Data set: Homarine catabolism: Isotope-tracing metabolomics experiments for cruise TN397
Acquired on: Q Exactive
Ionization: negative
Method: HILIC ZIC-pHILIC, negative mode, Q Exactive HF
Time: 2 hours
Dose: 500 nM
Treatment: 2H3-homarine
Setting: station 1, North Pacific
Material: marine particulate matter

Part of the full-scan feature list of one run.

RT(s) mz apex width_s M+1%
1050 158.016 4.2e4 12 -
1053 131.035 1.0e5 16 -
1053 90.009 8.7e4 6 -
1053 122.035 5.5e4 8 -
1053 103.039 4.0e4 33 -
1055 256.947 4.2e4 40 -
1056 61.037 6.1e4 12 -
1056 61.027 5.9e4 15 -
1057 144.975 4.0e4 24 -
1058 61.017 5.3e5 8 -
1061 112.936 1.0e5 27 -
1062 116.927 4.1e5 24 -
1062 147.067 5.0e4 8 -
1062 159.067 4.8e4 8 -
1065 82.960 4.1e4 23 -
1068 61.006 6.5e4 14 -
1069 61.001 2.9e5 12 -
1071 150.959 7.9e4 5 -
1071 211.912 4.9e4 19 -
1072 132.056 4.7e5 4 -
1072 121.051 3.6e5 6 -
1072 98.955 3.3e5 5 -
1072 136.939 3.2e5 4 -
1072 122.035 2.8e5 5 -
1072 80.916 2.8e5 4 -
1072 92.024 2.7e5 5 -
1072 134.894 2.5e5 5 -
1072 145.051 2.5e5 5 -
1072 136.051 2.3e5 5 -
1072 148.051 2.3e5 5 -
1072 78.918 2.3e5 4 -
1072 133.051 2.0e5 8 -
1072 134.035 1.8e5 5 -
1072 131.035 1.8e5 6 -
1072 120.056 1.6e5 6 -
1072 105.045 1.6e5 6 -
1072 93.008 1.6e5 5 -
1072 118.040 1.5e5 7 -
1072 90.009 1.5e5 8 -
1072 110.035 1.5e5 5 -
1072 157.051 1.4e5 7 -
1072 100.984 1.4e5 318 -
1072 130.040 1.4e5 5 -
1072 150.066 1.2e5 7 -
1072 118.941 1.2e5 6 -
1072 171.067 1.1e5 7 -
1072 159.067 1.0e5 5 -
1072 152.917 7.4e4 4 -
1073 214.081 1.0e5 34 -
1073 215.009 4.3e4 19 -
1076 213.074 1.0e5 12 -
1079 136.051 1.7e5 5 -
1079 107.024 9.4e4 5 -
1079 211.912 4.9e4 6 -
1081 61.017 2.7e5 16 -
1083 214.933 4.6e4 30 -
1084 65.013 2.6e5 5 -
1084 92.024 2.4e5 4 -
1084 82.029 1.8e5 5 -
1084 145.051 1.5e5 11 -
1084 81.045 1.3e5 5 -
1084 134.035 1.3e5 4 -
1084 148.051 1.2e5 10 -
1087 207.953 4.1e4 38 -
1091 98.955 2.9e5 7 -
1091 136.939 2.6e5 4 -
1091 132.056 2.4e5 4 -
1091 134.894 1.9e5 6 -
1091 121.051 1.8e5 5 -
1091 78.918 1.7e5 4 -
1091 80.916 1.6e5 5 -
1091 136.051 1.4e5 6 -
1091 61.004 7.5e4 24 -
1091 152.917 7.3e4 10 -
1092 208.950 4.5e4 65 -
1093 95.979 1.1e5 139 -
1094 61.001 2.1e5 12 -
1099 61.018 3.0e5 5 -
1099 61.027 9.8e4 23 -
1099 93.020 6.8e4 14 -
1099 157.007 4.8e4 7 -
1099 283.630 4.3e4 77 -
1100 65.013 4.6e5 14 -
1100 92.024 4.4e5 11 -
1100 87.044 2.7e5 309 -
1100 82.029 2.5e5 13 -
1100 95.024 2.0e5 14 -
1100 111.055 1.9e5 13 -
1100 112.998 1.8e5 10 -
1100 111.019 1.2e5 11 -
1100 69.008 1.2e5 11 -
1100 108.019 1.1e5 11 -
1100 133.984 1.0e5 67 -
1100 113.035 1.0e5 12 -
1100 112.014 8.2e4 14 -
1100 137.035 8.2e4 14 -
1100 96.019 7.6e4 10 -
1100 100.003 7.0e4 13 -
1100 72.992 6.5e4 18 -
1100 123.019 6.0e4 17 -
1100 127.050 5.0e4 15 -
1101 61.001 4.9e5 53 -
1101 81.045 2.4e5 13 -
1101 107.043 2.2e5 4 -
1101 92.049 2.0e5 53 -
1101 90.009 1.9e5 5 -
1101 110.035 1.8e5 12 -
1101 124.051 1.7e5 12 -
1101 159.067 1.5e5 12 -
1101 175.062 1.2e5 10 -
1101 68.024 8.0e4 15 -
1101 134.071 6.3e4 8 -
1101 96.008 6.1e4 14 -
1101 128.009 5.6e4 8 -
1101 113.023 5.0e4 36 -
1102 93.033 2.4e5 311 -
1102 171.138 6.2e4 23 -
1102 120.030 4.2e4 7 -
1103 68.013 4.7e5 7 -
1103 65.997 1.3e5 7 -
1103 84.019 1.2e5 13 -
1103 138.066 9.6e4 10 -
1103 228.070 6.3e4 57 -
1103 173.083 5.8e4 7 -
1103 205.159 5.4e4 55 -
1103 138.030 4.8e4 11 -
1103 112.039 4.7e4 9 -
1104 188.954 6.7e4 20 -
1105 163.062 2.4e5 9 -
1105 121.051 2.4e5 9 -
1105 210.059 2.0e5 20 -
1105 215.074 1.4e5 110 -
1105 141.001 1.2e5 30 -
1105 146.071 8.4e4 7 -
1105 120.019 6.8e4 10 -
1105 133.040 6.6e4 10 -
1105 82.960 6.4e4 21 -
1105 208.950 5.8e4 26 -
1106 145.051 3.8e5 6 -
1106 105.045 3.4e5 4 -
1106 148.051 3.0e5 11 -
1106 130.040 2.8e5 5 -
1106 131.035 2.8e5 6 -
1106 118.040 2.8e5 6 -
1106 136.051 2.7e5 6 -
1106 120.056 2.7e5 5 -
1106 122.035 2.6e5 11 -
1106 133.051 2.5e5 9 -
1106 134.035 2.4e5 10 -
1106 157.051 2.4e5 5 -
1106 171.067 2.1e5 6 -
1106 93.008 1.9e5 5 -
1106 123.055 1.7e5 12 -
1106 107.024 1.6e5 10 -
1106 121.040 1.3e5 11 -
1106 150.066 1.2e5 12 -
1106 144.056 1.2e5 4 -
1106 119.024 1.2e5 5 -
1106 186.078 1.2e5 6 -
1106 96.056 1.1e5 10 -
1106 116.024 1.1e5 9 -
1106 162.067 1.1e5 10 -
1106 149.046 9.9e4 9 -
1106 147.067 9.9e4 7 -
1106 146.035 9.7e4 10 -
1106 94.029 8.7e4 12 -
1106 160.051 8.3e4 9 -
1106 172.062 8.2e4 6 -
1106 187.062 8.1e4 9 -
1106 161.046 8.0e4 9 -
1106 125.035 7.9e4 19 -
1106 189.078 7.6e4 6 -
1106 135.055 7.1e4 12 -
1106 173.046 6.8e4 8 -
1106 150.030 6.8e4 8 -
1106 108.056 6.4e4 6 -
1106 166.061 5.9e4 10 -
1106 164.046 5.9e4 6 -
1106 149.962 5.5e4 27 -
1106 139.050 5.1e4 12 -
1106 110.024 4.0e4 14 -
1107 157.011 6.8e4 47 -
1108 61.036 8.5e4 37 -
1108 256.947 5.5e4 24 -
1109 140.965 1.1e5 127 -
1109 212.017 4.3e4 4 -
1110 214.082 1.2e5 26 -
1111 71.013 7.5e4 45 -
1111 212.235 5.6e4 33 -
1113 88.003 1.5e5 101 -
1113 61.027 9.6e4 9 -
1114 131.035 1.2e5 6 -
1114 80.011 5.3e4 20 -
1115 272.924 5.8e4 22 -
1116 61.001 2.1e5 8 -
1116 172.957 5.5e4 12 -
1116 61.037 4.7e4 7 -
1117 207.953 4.1e4 14 -
1118 110.024 4.2e4 9 -
1119 88.987 4.1e4 15 -
